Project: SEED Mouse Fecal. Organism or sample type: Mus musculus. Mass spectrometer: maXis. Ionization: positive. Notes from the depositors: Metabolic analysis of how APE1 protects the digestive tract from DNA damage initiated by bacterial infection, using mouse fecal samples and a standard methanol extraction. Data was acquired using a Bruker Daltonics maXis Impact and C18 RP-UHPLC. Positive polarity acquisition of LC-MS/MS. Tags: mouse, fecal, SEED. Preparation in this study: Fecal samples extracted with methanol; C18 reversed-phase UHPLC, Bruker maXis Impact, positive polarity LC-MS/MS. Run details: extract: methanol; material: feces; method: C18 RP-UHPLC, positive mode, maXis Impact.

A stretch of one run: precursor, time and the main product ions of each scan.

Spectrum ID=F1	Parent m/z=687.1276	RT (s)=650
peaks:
> (687.1274, 100)
> (467.3037, 2)
> (438.2842, 2)
> (447.2901, 2)
> (123.0410, 2)
> (409.2616, 2)
> (685.4294, 2)
> (329.1542, 2)
> (621.4108, 2)
> (679.4509, 1)
> (389.2476, 1)
> (685.5684, 1)
> (197.0760, 1)
> (505.3281, 1)
> (563.3701, 1)
> (255.1185, 1)
> (175.1307, 1)
> (137.0551, 1)
> (496.3224, 1)
> (195.0976, 1)
> (117.0898, 1)
> (627.5623, 1)
> (209.0756, 1)
> (380.2418, 1)
> (525.3425, 1)
> (409.7656, 1)
> (351.2216, 1)
> (237.1069, 1)

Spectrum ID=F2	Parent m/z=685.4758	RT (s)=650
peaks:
> (389.2451, 100)
> (438.2790, 95)
> (380.2433, 91)
> (679.4568, 89)
> (496.3228, 88)
> (137.0552, 82)
> (467.3025, 82)
> (329.1529, 82)
> (409.2631, 81)
> (123.0408, 77)
> (447.2866, 68)
> (438.7853, 65)
> (255.1176, 65)
> (209.0765, 63)
> (117.0892, 62)
> (505.3326, 62)
> (621.4144, 56)
> (563.3686, 56)
> (197.0764, 49)
> (183.0628, 49)
> (253.1020, 49)
> (351.2211, 46)
> (683.3387, 46)
> (195.0970, 45)
> (313.1963, 45)
> (627.5587, 45)
> (181.0818, 45)
> (369.1848, 44)

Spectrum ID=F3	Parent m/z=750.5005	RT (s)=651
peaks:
> (750.5000, 100)
> (123.0403, 3)
> (209.0756, 2)
> (197.0767, 2)
> (255.1170, 2)
> (181.0812, 2)
> (211.0902, 2)
> (137.0554, 2)
> (329.1561, 1)
> (237.1085, 1)
> (221.1139, 1)
> (388.2386, 1)
> (417.2571, 1)
> (195.0970, 1)
> (183.0576, 1)
> (475.3045, 1)
> (387.1930, 1)
> (467.3034, 1)
> (563.3660, 1)
> (138.0624, 1)
> (443.2170, 1)
> (389.2487, 1)
> (431.1853, 1)
> (504.3205, 1)
> (533.3405, 1)
> (223.0913, 1)
> (345.1509, 1)
> (441.2139, 1)

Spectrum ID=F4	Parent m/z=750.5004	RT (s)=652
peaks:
> (750.4994, 100)
> (123.0399, 3)
> (255.1190, 3)
> (137.0555, 3)
> (195.0972, 3)
> (197.0757, 2)
> (181.0802, 2)
> (267.1167, 2)
> (329.1521, 2)
> (387.1888, 2)
> (237.1063, 2)
> (265.1053, 2)
> (438.2838, 2)
> (271.1111, 1)
> (295.1489, 1)
> (211.0934, 1)
> (525.3503, 1)
> (209.0755, 1)
> (223.0913, 1)
> (385.1795, 1)
> (193.0824, 1)
> (341.1519, 1)
> (417.2571, 1)
> (737.4910, 1)
> (345.1513, 1)
> (446.7852, 1)
> (117.0892, 1)
> (621.4108, 1)

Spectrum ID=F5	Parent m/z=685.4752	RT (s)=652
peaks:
> (447.2883, 100)
> (209.0770, 84)
> (137.0553, 81)
> (255.1188, 80)
> (329.1527, 77)
> (679.4537, 77)
> (467.3026, 73)
> (123.0399, 70)
> (181.0817, 68)
> (197.0776, 64)
> (621.4088, 61)
> (237.1071, 61)
> (525.3450, 57)
> (683.6097, 54)
> (389.2488, 54)
> (409.2623, 50)
> (438.2824, 49)
> (563.3726, 47)
> (683.3536, 44)
> (380.2443, 44)
> (383.1966, 43)
> (496.8310, 43)
> (351.2178, 42)
> (253.0999, 42)
> (117.0889, 42)
> (267.1165, 42)
> (496.3257, 41)
> (195.0963, 41)

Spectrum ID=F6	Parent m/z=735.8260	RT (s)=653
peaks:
> (735.8257, 100)
> (123.0406, 3)
> (137.0562, 2)
> (181.0811, 2)
> (329.1546, 2)
> (209.0742, 2)
> (687.1320, 2)
> (197.0757, 2)
> (195.0964, 2)
> (193.0798, 2)
> (255.1167, 1)
> (237.1078, 1)
> (267.1196, 1)
> (387.1937, 1)
> (271.1099, 1)
> (341.1522, 1)
> (679.4582, 1)
> (211.0928, 1)
> (415.1879, 1)
> (403.1910, 1)
> (179.0659, 1)
> (369.1848, 1)
> (424.2711, 1)
> (733.4534, 1)
> (385.1768, 1)
> (251.1209, 1)
> (221.1116, 1)
> (687.4539, 1)

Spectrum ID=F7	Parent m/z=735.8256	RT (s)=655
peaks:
> (735.8253, 100)
> (123.0404, 4)
> (255.1186, 3)
> (197.0755, 3)
> (137.0572, 3)
> (209.0774, 2)
> (329.1541, 2)
> (181.0799, 2)
> (271.1139, 1)
> (193.0798, 1)
> (403.1915, 1)
> (195.0987, 1)
> (415.1895, 1)
> (687.1320, 1)
> (438.2806, 1)
> (211.0917, 1)
> (283.1115, 1)
> (482.3114, 1)
> (223.0918, 1)
> (387.1949, 1)
> (679.4575, 1)
> (427.2274, 1)
> (385.1798, 1)
> (343.1664, 1)
> (237.1074, 1)
> (221.1105, 1)
> (397.1760, 1)
> (369.1886, 1)

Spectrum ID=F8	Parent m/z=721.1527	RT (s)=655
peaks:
> (721.1511, 100)
> (123.0409, 6)
> (197.0748, 4)
> (137.0546, 4)
> (255.1189, 4)
> (329.1539, 4)
> (181.0816, 4)
> (403.1861, 4)
> (193.0829, 4)
> (209.0768, 3)
> (718.9609, 3)
> (399.1916, 3)
> (195.0958, 3)
> (237.1084, 3)
> (223.0923, 3)
> (719.3370, 3)
> (460.2981, 3)
> (345.1505, 2)
> (179.0648, 2)
> (177.0864, 2)
> (489.3172, 2)
> (183.0600, 2)
> (341.1520, 2)
> (387.1935, 2)
> (719.4601, 2)
> (447.2809, 2)
> (415.1893, 2)
> (719.2230, 2)

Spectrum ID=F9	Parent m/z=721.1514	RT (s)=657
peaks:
> (721.1500, 100)
> (197.0767, 4)
> (329.1539, 3)
> (123.0406, 3)
> (211.0907, 2)
> (137.0570, 2)
> (403.1861, 2)
> (195.0957, 2)
> (719.3493, 2)
> (255.1174, 2)
> (718.9652, 2)
> (237.1072, 2)
> (181.0798, 2)
> (685.4315, 2)
> (209.0759, 2)
> (341.1502, 2)
> (183.0613, 2)
> (223.0935, 2)
> (718.7081, 2)
> (402.2537, 1)
> (367.1697, 1)
> (719.2180, 1)
> (235.1268, 1)
> (397.1793, 1)
> (385.1804, 1)
> (467.3060, 1)
> (431.2708, 1)
> (718.4651, 1)

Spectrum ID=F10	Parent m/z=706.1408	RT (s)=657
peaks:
> (706.1395, 100)
> (123.0403, 5)
> (137.0555, 4)
> (329.1525, 4)
> (409.2612, 4)
> (237.1077, 3)
> (255.1173, 3)
> (197.0768, 3)
> (223.0942, 3)
> (181.0821, 3)
> (438.2808, 2)
> (467.3043, 2)
> (385.1813, 2)
> (193.0832, 2)
> (496.3233, 2)
> (387.1925, 2)
> (209.0774, 2)
> (447.2897, 2)
> (389.2461, 2)
> (505.3289, 2)
> (380.2427, 2)
> (271.1129, 2)
> (211.0924, 2)
> (341.1517, 2)
> (313.1566, 2)
> (525.3450, 2)
> (295.1478, 2)
> (311.1411, 2)

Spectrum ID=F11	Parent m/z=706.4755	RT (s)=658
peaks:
> (706.4747, 100)
> (329.1526, 4)
> (123.0404, 4)
> (255.1155, 2)
> (438.2827, 2)
> (137.0559, 2)
> (197.0760, 2)
> (467.3031, 2)
> (496.3241, 2)
> (447.2828, 2)
> (181.0803, 2)
> (193.0793, 2)
> (409.2646, 2)
> (679.4494, 2)
> (389.2463, 2)
> (380.2446, 2)
> (409.7633, 2)
> (399.1948, 2)
> (179.0682, 1)
> (387.1925, 1)
> (403.1876, 1)
> (525.3453, 1)
> (211.0913, 1)
> (467.8004, 1)
> (325.1574, 1)
> (209.0734, 1)
> (385.1805, 1)
> (505.3301, 1)

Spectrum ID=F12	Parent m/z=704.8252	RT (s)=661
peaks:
> (438.2846, 100)
> (467.3006, 88)
> (123.0406, 77)
> (409.2598, 67)
> (679.4521, 65)
> (389.2488, 63)
> (621.4124, 57)
> (329.1518, 53)
> (505.3314, 51)
> (447.2874, 51)
> (197.0768, 50)
> (525.3415, 44)
> (496.3252, 43)
> (380.2461, 42)
> (137.0558, 42)
> (467.8060, 38)
> (563.3660, 37)
> (175.1309, 36)
> (237.1062, 36)
> (255.1168, 35)
> (117.0897, 35)
> (331.2081, 34)
> (554.3668, 34)
> (181.0812, 32)
> (209.0755, 32)
> (403.1917, 31)
> (195.0969, 30)
> (157.1198, 30)
